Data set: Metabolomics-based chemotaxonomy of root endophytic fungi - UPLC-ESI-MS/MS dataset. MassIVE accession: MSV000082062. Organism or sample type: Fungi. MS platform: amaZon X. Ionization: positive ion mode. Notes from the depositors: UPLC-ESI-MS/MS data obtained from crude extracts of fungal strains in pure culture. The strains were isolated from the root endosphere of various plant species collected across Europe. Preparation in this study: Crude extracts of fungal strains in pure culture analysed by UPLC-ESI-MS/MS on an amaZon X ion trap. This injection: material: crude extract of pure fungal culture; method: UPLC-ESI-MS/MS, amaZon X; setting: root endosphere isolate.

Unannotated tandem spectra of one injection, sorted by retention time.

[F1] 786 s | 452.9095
mz,intensity
184.195,14
295.128,14
309.141,35
310.360,53
313.349,100
325.129,27
411.024,25
413.173,26
435.298,15
450.826,13

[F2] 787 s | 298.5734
mz,intensity
200.083,37
229.084,73
236.283,57
239.085,44
251.179,39
256.182,74
257.210,49
265.179,56
279.042,100
295.335,51

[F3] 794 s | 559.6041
mz,intensity
395.450,8
439.337,100
440.382,19
441.344,8
455.166,9
479.300,36
480.256,7
540.924,7
541.331,11
542.258,10

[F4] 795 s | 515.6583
mz,intensity
345.866,33
357.021,33
395.373,100
435.335,67
443.202,32
453.302,38
470.335,35
483.303,46
496.308,55
497.364,75

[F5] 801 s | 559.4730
mz,intensity
307.340,15
439.357,100
440.379,13
479.345,54
480.508,15
501.394,12
523.206,12
541.378,35
542.542,14
543.268,14

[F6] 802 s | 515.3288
mz,intensity
256.260,58
257.224,81
283.236,56
284.268,100
285.290,19
395.198,18
496.309,49
497.239,30
498.241,28
513.242,20

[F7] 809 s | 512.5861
mz,intensity
256.243,89
257.109,21
283.244,100
284.218,29
311.290,23
467.199,23
477.298,22
493.359,34
495.084,21
495.312,56

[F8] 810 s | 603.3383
mz,intensity
331.212,15
437.193,12
441.333,12
483.379,25
582.814,10
583.331,25
584.344,13
585.183,12
599.220,37
601.331,100

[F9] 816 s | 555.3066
mz,intensity
273.096,100
313.239,22
327.114,20
439.370,27
497.063,20
515.765,19
537.321,29
538.429,39
539.130,20
553.191,20

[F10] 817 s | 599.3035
mz,intensity
295.278,53
341.376,63
415.169,68
555.248,47
556.925,48
579.352,56
581.326,100
582.393,66
583.372,56
597.013,82

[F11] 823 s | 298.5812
mz,intensity
127.085,35
141.928,27
196.022,81
225.179,23
227.210,34
238.178,58
251.116,17
256.265,74
279.134,100
281.115,16

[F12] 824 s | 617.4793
mz,intensity
431.084,43
499.366,100
517.290,34
534.370,53
573.331,48
597.280,61
598.322,77
599.296,71
601.273,85
615.499,50

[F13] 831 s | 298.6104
mz,intensity
102.050,12
159.051,18
196.990,34
233.084,70
239.115,17
242.272,49
252.297,56
252.994,86
268.150,100
275.740,13

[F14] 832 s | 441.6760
mz,intensity
177.047,40
189.164,68
215.221,60
217.085,47
235.150,72
241.153,42
327.134,54
405.179,60
421.388,39
423.280,100

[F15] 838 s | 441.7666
mz,intensity
190.990,21
233.091,24
261.075,30
313.224,45
327.159,22
385.349,25
399.277,24
422.485,32
423.234,100
424.299,52

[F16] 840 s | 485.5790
mz,intensity
227.036,31
229.003,87
305.139,51
329.192,54
429.244,49
439.136,33
441.256,37
466.311,100
467.168,61
468.371,33

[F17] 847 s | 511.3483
mz,intensity
227.094,99
229.014,52
283.131,88
327.160,66
449.198,47
465.216,52
467.242,48
493.356,75
495.250,100
509.478,44

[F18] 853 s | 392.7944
mz,intensity
113.048,9
149.007,100
150.001,9
167.028,27
260.184,10
260.933,8
269.140,5
279.047,56
280.095,7
281.111,11

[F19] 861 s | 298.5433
mz,intensity
223.085,36
238.968,100
254.271,48
255.115,25
256.303,28
263.289,70
263.959,17
270.293,33
279.116,47
281.178,38

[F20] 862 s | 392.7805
mz,intensity
148.975,100
150.008,12
167.004,33
259.960,7
260.162,9
260.746,6
268.235,21
279.018,68
279.941,8
281.122,21

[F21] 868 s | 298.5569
mz,intensity
128.980,59
212.053,26
223.240,28
228.959,72
241.084,46
243.177,10
252.742,15
252.962,46
254.209,100
270.271,31

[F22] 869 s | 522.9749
mz,intensity
156.022,4
270.308,75
272.234,4
296.370,5
298.360,100
391.160,6
420.209,5
477.334,6
504.299,8
506.584,5

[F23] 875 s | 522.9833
mz,intensity
270.269,72
271.312,16
298.361,100
322.226,14
351.188,24
395.161,12
465.358,16
477.400,14
505.373,12
506.370,17

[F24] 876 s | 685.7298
mz,intensity
311.323,19
429.005,61
430.014,26
430.992,18
599.188,38
625.312,20
643.379,23
651.280,19
667.348,31
683.377,100

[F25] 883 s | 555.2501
mz,intensity
301.129,37
371.202,91
423.213,50
495.351,28
509.305,30
511.283,51
536.519,32
537.317,100
538.261,44
553.399,46

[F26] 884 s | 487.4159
mz,intensity
264.117,34
315.172,54
420.682,63
429.291,84
431.323,38
467.334,34
469.339,36
470.336,34
471.235,42
485.340,100

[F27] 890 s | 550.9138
mz,intensity
283.199,3
296.350,6
298.337,100
299.357,19
393.103,3
415.256,3
533.165,5
534.220,5
535.328,26
535.589,4

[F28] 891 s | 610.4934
mz,intensity
268.915,14
269.951,5
270.898,3
284.957,10
285.957,3
355.029,100
356.013,24
357.016,14
371.022,4
415.017,3

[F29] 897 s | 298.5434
mz,intensity
153.115,29
250.955,5
254.240,43
256.116,30
268.303,100

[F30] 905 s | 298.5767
mz,intensity
191.178,100
199.020,19
252.740,23
254.865,14
255.088,45
256.236,10
263.147,63
268.240,9
270.116,81
280.178,19
